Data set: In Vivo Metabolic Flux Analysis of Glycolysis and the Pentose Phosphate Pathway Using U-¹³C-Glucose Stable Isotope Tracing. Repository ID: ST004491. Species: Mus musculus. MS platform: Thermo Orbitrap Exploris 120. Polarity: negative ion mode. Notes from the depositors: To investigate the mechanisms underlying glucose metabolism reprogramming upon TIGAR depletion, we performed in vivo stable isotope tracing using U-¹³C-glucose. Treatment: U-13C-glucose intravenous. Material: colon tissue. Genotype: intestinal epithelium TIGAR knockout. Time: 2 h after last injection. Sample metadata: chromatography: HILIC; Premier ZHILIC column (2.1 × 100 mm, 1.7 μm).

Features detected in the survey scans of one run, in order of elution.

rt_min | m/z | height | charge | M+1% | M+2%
4.36 | 147.0299 | 2.9e5 | - | - | -
4.37 | 168.9894 | 4.3e5 | - | - | -
4.37 | 92.0345 | 3.1e5 | - | - | -
4.37 | 236.9528 | 8.9e5 | 1 | 3 | 4
4.37 | 179.0561 | 7.4e5 | 1 | 8 | -
4.37 | 154.9474 | 5.1e5 | - | - | -
4.37 | 118.9269 | 3.8e5 | - | - | -
4.37 | 172.9579 | 3.5e5 | - | - | -
4.38 | 124.0074 | 7.7e5 | - | - | -
4.38 | 114.9341 | 8.0e5 | - | - | -
4.38 | 172.9579 | 3.3e5 | - | - | -
4.39 | 117.9287 | 1.7e6 | 1 | 8 | -
4.39 | 321.0828 | 1.4e6 | 1 | 18 | 6
4.39 | 195.9058 | 8.5e5 | 1 | 12 | -
4.39 | 235.9789 | 3.0e5 | - | - | -
4.39 | 114.9493 | 2.6e5 | - | - | -
4.40 | 192.9114 | 3.6e5 | - | - | -
4.41 | 191.9838 | 8.0e5 | - | - | -
4.41 | 176.8953 | 3.1e5 | - | - | -
4.42 | 112.0517 | 1.6e6 | - | - | -
4.43 | 158.9391 | 2.1e6 | - | - | -
4.43 | 124.0074 | 5.7e5 | - | - | -
4.43 | 238.9688 | 3.4e5 | 1 | 9 | -
4.43 | 236.9713 | 2.1e6 | - | - | -
4.43 | 142.9986 | 5.1e5 | - | - | -
4.43 | 99.9258 | 3.8e5 | - | - | -
4.43 | 159.9392 | 3.5e5 | - | - | -
4.43 | 134.8947 | 3.1e5 | - | - | -
4.43 | 218.9583 | 2.9e5 | - | - | -
4.44 | 115.0037 | 2.1e6 | - | - | -
4.44 | 191.9838 | 8.7e5 | - | - | -
4.44 | 160.9355 | 4.2e5 | - | - | -
4.44 | 74.0247 | 3.8e5 | - | - | -
4.45 | 179.0561 | 1.2e6 | - | - | -
4.45 | 87.0087 | 8.9e5 | - | - | -
4.45 | 273.9423 | 3.6e5 | 1 | 14 | -
4.45 | 255.9317 | 4.1e5 | - | - | -
4.45 | 190.9860 | 3.3e5 | 1 | 12 | -
4.46 | 174.0170 | 6.3e5 | - | - | -
4.46 | 165.0405 | 5.0e5 | - | - | -
4.46 | 168.9894 | 4.2e5 | - | - | -
4.46 | 113.0244 | 2.8e5 | - | - | -
4.46 | 71.0138 | 1.8e6 | - | - | -
4.46 | 195.0509 | 1.2e6 | - | - | -
4.46 | 75.0088 | 8.1e5 | - | - | -
4.46 | 275.0409 | 5.8e5 | 1 | 11 | -
4.46 | 226.9964 | 5.4e5 | - | - | -
4.46 | 99.0087 | 4.8e5 | - | - | -
4.46 | 85.0295 | 3.8e5 | - | - | -
4.46 | 208.9859 | 2.8e5 | - | - | -
4.46 | 179.0561 | 1.9e6 | 1 | 7 | -
4.46 | 89.0244 | 1.7e6 | - | - | -
4.46 | 156.0279 | 5.9e5 | - | - | -
4.46 | 181.0449 | 4.9e5 | - | - | -
4.46 | 239.0773 | 3.7e5 | - | - | -
4.46 | 161.0455 | 2.6e5 | - | - | -
4.46 | 249.9867 | 2.6e5 | - | - | -
4.47 | 195.0510 | 1.6e6 | - | - | -
4.47 | 250.9846 | 6.6e5 | 1 | 8 | -
4.47 | 290.9450 | 5.9e5 | - | - | -
4.47 | 208.9740 | 4.7e5 | - | - | -
4.47 | 127.0036 | 4.4e5 | - | - | -
4.47 | 112.9880 | 2.9e5 | - | - | -
4.47 | 187.0976 | 2.6e5 | - | - | -
4.47 | 174.0171 | 8.8e5 | - | - | -
4.47 | 265.9955 | 7.3e5 | - | - | -
4.47 | 216.0364 | 6.1e5 | 1 | 14 | 13
4.47 | 198.0610 | 3.6e5 | - | - | -
4.48 | 189.9656 | 5.4e5 | - | - | -
4.48 | 190.9635 | 4.7e5 | - | - | -
4.48 | 264.9976 | 3.7e5 | - | - | -
4.48 | 204.9764 | 3.3e5 | - | - | -
4.48 | 101.0244 | 1.1e6 | - | - | -
4.48 | 142.9442 | 3.3e5 | - | - | -
4.49 | 238.9290 | 4.3e5 | - | - | -
4.49 | 234.9915 | 3.3e5 | - | - | -
4.49 | 306.9745 | 3.3e5 | - | - | -
4.49 | 305.9766 | 2.4e5 | - | - | -
4.49 | 272.9556 | 2.4e5 | - | - | -
4.49 | 257.9394 | 3.7e5 | - | - | -
4.49 | 103.0037 | 3.1e5 | - | - | -
4.49 | 254.9449 | 2.7e5 | - | - | -
4.50 | 443.0573 | 3.6e5 | - | - | -
4.50 | 395.0207 | 2.4e5 | - | - | -
4.50 | 202.0788 | 2.6e6 | 1 | 17 | -
4.50 | 373.0388 | 2.3e6 | 1 | 13 | -
4.50 | 178.0348 | 1.9e6 | - | - | -
4.50 | 72.9931 | 1.0e6 | - | - | -
4.50 | 119.0171 | 6.3e5 | - | - | -
4.50 | 168.9893 | 5.4e5 | - | - | -
4.50 | 571.0528 | 5.2e5 | - | - | -
4.50 | 389.0128 | 4.6e5 | - | - | -
4.50 | 291.9635 | 3.4e5 | - | - | -
4.50 | 157.0142 | 2.6e5 | - | - | -
4.50 | 258.9870 | 2.6e5 | - | - | -
4.51 | 85.0295 | 1.8e6 | 1 | 9 | -
4.51 | 101.0244 | 1.6e6 | 1 | 8 | -
4.51 | 147.0685 | 1.4e6 | - | - | -
4.51 | 129.0193 | 9.7e5 | - | - | -
4.51 | 179.0382 | 5.9e5 | - | - | -
4.51 | 83.0138 | 5.3e5 | - | - | -
4.51 | 351.0569 | 5.0e5 | - | - | -
4.51 | 377.0135 | 4.5e5 | - | - | -
4.51 | 378.0112 | 4.3e5 | - | - | -
4.51 | 421.0753 | 3.4e5 | - | - | -
4.51 | 73.0295 | 1.1e6 | - | - | -
4.51 | 201.0710 | 1.1e6 | 1 | 20 | -
4.51 | 248.0532 | 4.1e5 | - | - | -
4.51 | 180.0416 | 4.1e5 | - | - | -
4.51 | 275.9496 | 4.0e5 | - | - | -
4.51 | 118.0138 | 2.9e5 | - | - | -
4.51 | 359.0427 | 2.0e6 | 1 | 14 | 5
4.51 | 177.0315 | 1.9e6 | 1 | 18 | -
4.51 | 203.0866 | 1.4e6 | - | - | -
4.51 | 127.0037 | 1.2e6 | - | - | -
4.51 | 133.0143 | 4.8e5 | - | - | -
4.51 | 88.0121 | 4.7e5 | - | - | -
4.51 | 358.0463 | 4.7e5 | - | - | -
4.51 | 131.0350 | 4.3e5 | - | - | -
4.51 | 152.9959 | 3.2e5 | - | - | -
4.51 | 576.0257 | 2.5e5 | - | - | -
4.52 | 343.0759 | 1.1e6 | 1 | 24 | -
4.52 | 99.0088 | 7.6e5 | - | - | -
4.52 | 197.0577 | 3.1e5 | - | - | -
4.52 | 101.0720 | 2.6e5 | - | - | -
4.52 | 128.0353 | 1.3e6 | - | - | -
4.52 | 109.0407 | 6.9e5 | - | - | -
4.53 | 245.9716 | 3.8e5 | - | - | -
4.53 | 181.0449 | 2.0e6 | - | - | -
4.53 | 112.0517 | 1.6e6 | - | - | -
4.53 | 243.9761 | 1.1e6 | - | - | -
4.53 | 148.0719 | 9.2e5 | 1 | 20 | -
4.53 | 493.1197 | 3.7e5 | - | - | -
4.53 | 257.0780 | 3.5e5 | - | - | -
4.53 | 481.1639 | 2.6e5 | - | - | -
4.54 | 173.0092 | 2.0e6 | - | - | -
4.54 | 128.0547 | 9.5e5 | - | - | -
4.54 | 244.9740 | 8.6e5 | 1 | 21 | -
4.54 | 290.9450 | 6.5e5 | - | - | -
4.54 | 347.0506 | 4.2e5 | 1 | 23 | 83
4.54 | 329.0869 | 4.2e5 | - | - | -
4.54 | 319.0783 | 2.8e5 | - | - | -
4.54 | 129.0387 | 2.5e5 | - | - | -
4.54 | 314.1163 | 2.0e6 | - | - | -
4.54 | 494.1170 | 7.9e5 | - | - | -
4.54 | 316.1230 | 6.1e5 | 1 | 35 | -
4.54 | 129.0580 | 4.6e5 | - | - | -
4.54 | 495.1213 | 4.2e5 | - | - | -
4.54 | 275.0409 | 4.1e5 | - | - | -
4.54 | 496.1244 | 3.2e5 | - | - | -
4.55 | 315.1198 | 1.3e6 | - | - | -
4.55 | 348.0484 | 9.0e5 | - | - | -
4.55 | 230.0394 | 2.9e5 | 1 | 24 | -
4.55 | 226.9964 | 2.6e5 | - | - | -
4.56 | 255.9317 | 4.8e5 | - | - | -
4.56 | 262.0006 | 4.5e5 | - | - | -
4.56 | 134.8947 | 4.4e5 | - | - | -
4.56 | 384.0251 | 3.5e5 | 1 | 35 | 32
4.56 | 237.9561 | 3.0e5 | 1 | 19 | 11
4.56 | 227.0524 | 2.5e5 | 1 | 14 | -
4.56 | 135.0299 | 2.2e6 | - | - | -
4.56 | 227.0649 | 9.3e5 | 1 | 20 | 13
4.56 | 100.9336 | 4.1e5 | - | - | -
4.56 | 220.9295 | 3.7e5 | 1 | 24 | 27
4.57 | 141.0170 | 2.4e6 | - | - | -
4.57 | 273.9423 | 5.3e5 | - | - | -
4.57 | 115.9207 | 2.8e5 | - | - | -
4.58 | 194.9058 | 2.4e6 | - | - | -
4.58 | 195.9058 | 3.4e5 | 1 | 14 | -
4.58 | 160.9355 | 2.5e5 | - | - | -
4.58 | 236.9712 | 1.6e6 | - | - | -
4.58 | 117.9287 | 9.0e5 | 1 | 8 | -
4.58 | 134.8947 | 6.7e5 | - | - | -
4.58 | 203.0231 | 6.1e5 | 1 | 9 | -
4.58 | 114.9341 | 4.2e5 | - | - | -
4.58 | 159.9392 | 3.5e5 | - | - | -
4.58 | 99.9258 | 3.1e5 | - | - | -
4.59 | 462.0924 | 2.5e5 | - | - | -
4.59 | 361.0907 | 1.1e6 | 1 | 23 | 37
4.59 | 784.1499 | 8.7e5 | 1 | 33 | 12
4.59 | 134.0472 | 3.3e5 | - | - | -
4.60 | 321.0827 | 6.6e5 | 1 | 15 | -
4.60 | 471.1832 | 6.3e5 | 1 | 39 | 26
4.60 | 328.1242 | 2.8e5 | - | - | -
4.60 | 112.0517 | 1.6e6 | - | - | -
4.60 | 99.0087 | 3.5e5 | - | - | -
4.61 | 89.0244 | 2.3e6 | - | - | -
4.61 | 195.0510 | 1.7e6 | - | - | -
4.61 | 147.0299 | 1.5e6 | - | - | -
4.61 | 191.0197 | 1.3e6 | - | - | -
4.61 | 441.2031 | 4.6e5 | - | - | -
4.61 | 131.0462 | 4.4e5 | - | - | -
4.61 | 168.0430 | 4.4e5 | - | - | -
4.61 | 198.0611 | 4.1e5 | - | - | -
4.61 | 234.0255 | 3.0e5 | - | - | -
4.61 | 402.1646 | 1.3e6 | 1 | 33 | 12
4.61 | 398.1196 | 6.3e5 | - | - | -
4.61 | 168.9894 | 4.9e5 | - | - | -
4.61 | 124.0074 | 3.8e5 | - | - | -
4.62 | 259.0129 | 2.0e6 | 1 | 11 | 7
